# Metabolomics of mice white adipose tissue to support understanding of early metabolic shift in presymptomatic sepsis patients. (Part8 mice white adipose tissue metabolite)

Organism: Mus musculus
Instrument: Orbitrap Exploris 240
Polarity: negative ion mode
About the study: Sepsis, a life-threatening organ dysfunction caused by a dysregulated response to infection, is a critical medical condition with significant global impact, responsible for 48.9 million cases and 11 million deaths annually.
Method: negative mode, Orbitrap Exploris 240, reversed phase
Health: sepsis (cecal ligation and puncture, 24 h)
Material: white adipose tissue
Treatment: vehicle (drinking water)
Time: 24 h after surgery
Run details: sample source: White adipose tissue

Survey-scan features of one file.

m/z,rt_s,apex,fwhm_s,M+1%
256.921,759,3.3e4,7,-
541.824,760,3.9e4,11,-
535.807,760,3.5e4,24,-
209.919,760,3.4e4,4,-
318.891,760,3.3e4,12,-
321.872,760,3.2e4,19,-
218.952,760,4.1e4,51,-
556.720,760,4.0e4,20,-
518.831,760,3.7e4,10,-
324.908,760,3.7e4,12,-
355.849,760,3.6e4,22,-
404.955,760,3.3e4,6,-
305.870,761,3.9e4,73,-
327.906,761,3.5e4,16,-
147.935,761,3.4e4,14,-
178.904,762,4.2e4,26,-
579.811,762,3.9e4,7,-
451.808,762,3.4e4,5,-
320.834,762,3.2e4,14,-
538.801,763,3.9e4,20,-
452.923,763,3.8e4,18,-
330.827,763,3.5e4,7,-
492.794,763,3.4e4,5,-
136.906,764,3.5e4,11,-
367.877,764,3.4e4,16,-
394.818,764,3.2e4,15,-
474.781,764,4.1e4,143,-
348.839,764,3.3e4,6,-
292.883,764,3.1e4,5,-
102.934,765,8.0e4,5,-
669.749,765,4.2e4,39,-
372.900,765,3.9e4,7,-
398.887,765,3.3e4,10,-
679.705,765,3.1e4,16,-
557.871,765,4.2e4,47,-
630.765,765,3.4e4,7,-
284.877,766,4.0e4,3,-
216.871,766,3.4e4,16,-
285.853,766,3.4e4,14,-
219.951,767,1.2e5,22,-
